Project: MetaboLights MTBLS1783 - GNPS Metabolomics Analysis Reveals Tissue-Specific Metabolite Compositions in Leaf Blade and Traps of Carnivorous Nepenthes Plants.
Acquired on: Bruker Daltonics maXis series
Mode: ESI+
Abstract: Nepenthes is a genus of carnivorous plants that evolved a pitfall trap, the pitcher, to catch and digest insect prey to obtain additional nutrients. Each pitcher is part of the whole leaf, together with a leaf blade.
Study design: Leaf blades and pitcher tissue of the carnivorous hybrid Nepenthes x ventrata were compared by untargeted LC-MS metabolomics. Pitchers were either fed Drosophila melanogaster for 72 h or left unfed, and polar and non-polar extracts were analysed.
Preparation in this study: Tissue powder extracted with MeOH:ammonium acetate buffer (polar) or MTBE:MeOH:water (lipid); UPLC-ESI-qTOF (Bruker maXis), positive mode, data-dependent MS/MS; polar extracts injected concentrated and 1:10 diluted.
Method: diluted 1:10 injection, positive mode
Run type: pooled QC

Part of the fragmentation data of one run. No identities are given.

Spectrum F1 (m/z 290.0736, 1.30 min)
| m/z | rel. int. |
|---|---|
| 69.0332 | 14 |
| 73.0284 | 13 |
| 81.0367 | 13 |
| 85.0307 | 11 |
| 91.9937 | 10 |
| 98.9739 | 45 |
| 110.9765 | 12 |
| 116.9856 | 12 |
| 152.0207 | 14 |
| 155.0260 | 11 |
| 162.0449 | 15 |
| 169.0265 | 19 |
| 170.0347 | 20 |
| 173.0239 | 11 |
| 186.9680 | 11 |
| 191.0390 | 30 |
| 200.0441 | 100 |
| 234.9848 | 14 |

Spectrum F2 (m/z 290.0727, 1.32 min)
| m/z | rel. int. |
|---|---|
| 45.0350 | 7 |
| 81.0316 | 8 |
| 85.0288 | 8 |
| 97.0279 | 10 |
| 98.9741 | 16 |
| 110.9740 | 8 |
| 115.0360 | 10 |
| 116.9847 | 10 |
| 127.0362 | 10 |
| 131.0164 | 8 |
| 155.0272 | 23 |
| 159.0081 | 7 |
| 162.0450 | 11 |
| 163.0358 | 7 |
| 170.0319 | 30 |
| 182.0327 | 8 |
| 191.0382 | 55 |
| 200.0442 | 100 |

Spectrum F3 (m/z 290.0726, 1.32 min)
| m/z | rel. int. |
|---|---|
| 69.0333 | 14 |
| 93.0193 | 14 |
| 98.9746 | 14 |
| 110.0145 | 14 |
| 110.9744 | 36 |
| 115.0375 | 16 |
| 132.9584 | 24 |
| 155.0265 | 25 |
| 163.0698 | 13 |
| 182.0335 | 23 |
| 183.0483 | 19 |
| 191.0385 | 100 |
| 192.0583 | 15 |
| 193.1573 | 14 |
| 198.9636 | 15 |
| 200.0422 | 40 |
| 201.0580 | 15 |
| 203.0398 | 14 |

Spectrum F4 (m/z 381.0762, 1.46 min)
| m/z | rel. int. |
|---|---|
| 137.0166 | 17 |
| 145.9655 | 11 |
| 149.9638 | 13 |
| 169.9389 | 9 |
| 185.9595 | 11 |
| 186.9710 | 11 |
| 188.9776 | 9 |
| 192.9370 | 10 |
| 205.0466 | 19 |
| 219.0288 | 9 |
| 253.0359 | 9 |
| 261.0263 | 10 |
| 261.0528 | 10 |
| 277.0424 | 9 |
| 281.9584 | 10 |
| 290.9821 | 11 |
| 313.9701 | 10 |
| 381.0745 | 100 |

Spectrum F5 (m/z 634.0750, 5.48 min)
| m/z | rel. int. |
|---|---|
| 139.0381 | 7 |
| 141.0553 | 7 |
| 206.9753 | 7 |
| 220.9527 | 7 |
| 305.9839 | 7 |
| 313.9784 | 7 |
| 314.9969 | 9 |
| 316.9907 | 8 |
| 317.0157 | 7 |
| 326.9952 | 8 |
| 327.9998 | 7 |
| 342.9901 | 11 |
| 343.9973 | 100 |
| 345.0022 | 51 |
| 363.0243 | 9 |
| 482.0234 | 22 |
| 483.0406 | 14 |
| 497.0523 | 9 |

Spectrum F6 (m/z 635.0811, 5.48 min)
| m/z | rel. int. |
|---|---|
| 182.7935 | 12 |
| 205.9604 | 11 |
| 207.9733 | 13 |
| 301.9914 | 12 |
| 314.9996 | 20 |
| 326.9905 | 13 |
| 343.0126 | 19 |
| 344.0013 | 100 |
| 345.0050 | 43 |
| 346.0003 | 17 |
| 357.0104 | 11 |
| 362.0109 | 12 |
| 482.0313 | 20 |
| 483.0358 | 57 |
| 496.0454 | 13 |
| 497.0508 | 18 |
| 598.0635 | 11 |
| 635.0763 | 14 |

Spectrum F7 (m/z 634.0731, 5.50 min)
| m/z | rel. int. |
|---|---|
| 176.9758 | 8 |
| 217.8613 | 11 |
| 274.9969 | 7 |
| 290.9776 | 8 |
| 314.9959 | 21 |
| 317.0062 | 7 |
| 326.9918 | 9 |
| 343.9993 | 100 |
| 345.0029 | 51 |
| 346.0025 | 7 |
| 362.0075 | 13 |
| 464.0231 | 7 |
| 471.0654 | 7 |
| 482.0332 | 16 |
| 483.0293 | 24 |
| 497.0550 | 7 |
| 500.0445 | 8 |
| 509.0526 | 7 |

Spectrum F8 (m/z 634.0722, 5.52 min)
| m/z | rel. int. |
|---|---|
| 123.0428 | 10 |
| 191.9611 | 9 |
| 195.0002 | 10 |
| 237.9910 | 10 |
| 285.9871 | 9 |
| 313.0050 | 9 |
| 314.9969 | 15 |
| 317.0099 | 13 |
| 327.0225 | 10 |
| 338.9919 | 9 |
| 343.9967 | 100 |
| 345.0036 | 34 |
| 375.0224 | 18 |
| 482.0300 | 20 |
| 483.0371 | 18 |
| 484.0372 | 12 |
| 500.0341 | 10 |
| 634.0715 | 15 |

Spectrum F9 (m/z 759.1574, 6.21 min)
| m/z | rel. int. |
|---|---|
| 198.9679 | 14 |
| 260.9859 | 14 |
| 263.0008 | 31 |
| 274.0026 | 12 |
| 278.9937 | 12 |
| 302.9965 | 72 |
| 304.0041 | 24 |
| 314.9950 | 20 |
| 329.0097 | 11 |
| 341.0097 | 39 |
| 377.0327 | 14 |
| 407.0420 | 100 |
| 408.0422 | 29 |
| 417.0454 | 15 |
| 435.0530 | 13 |
| 596.9758 | 12 |
| 597.1014 | 44 |
| 598.1049 | 18 |

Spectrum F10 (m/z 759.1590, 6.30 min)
| m/z | rel. int. |
|---|---|
| 127.0412 | 12 |
| 216.9792 | 14 |
| 245.9921 | 10 |
| 260.9913 | 22 |
| 263.0002 | 11 |
| 287.0002 | 11 |
| 302.9977 | 27 |
| 305.0068 | 16 |
| 315.9904 | 10 |
| 341.0095 | 21 |
| 342.0164 | 9 |
| 394.9444 | 9 |
| 407.0432 | 100 |
| 408.0464 | 9 |
| 410.9310 | 13 |
| 435.0581 | 10 |
| 591.9737 | 12 |
| 598.1064 | 11 |

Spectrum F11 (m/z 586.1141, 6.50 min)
| m/z | rel. int. |
|---|---|
| 48.0017 | 9 |
| 118.9096 | 9 |
| 123.0415 | 19 |
| 127.0387 | 24 |
| 153.0175 | 100 |
| 154.0245 | 10 |
| 163.0387 | 27 |
| 179.0332 | 10 |
| 201.9858 | 14 |
| 247.0631 | 10 |
| 255.0612 | 14 |
| 265.0528 | 9 |
| 340.0734 | 11 |
| 349.0826 | 10 |
| 393.0626 | 12 |
| 405.1134 | 10 |
| 417.0888 | 10 |
| 427.1043 | 10 |

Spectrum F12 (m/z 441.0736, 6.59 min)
| m/z | rel. int. |
|---|---|
| 68.9998 | 6 |
| 107.0554 | 8 |
| 123.0485 | 7 |
| 152.8130 | 7 |
| 153.0182 | 100 |
| 154.0251 | 7 |
| 154.0431 | 4 |
| 179.0381 | 10 |
| 188.0381 | 10 |
| 231.0372 | 5 |
| 271.0574 | 9 |
| 272.0688 | 8 |
| 287.0544 | 7 |
| 315.0439 | 8 |
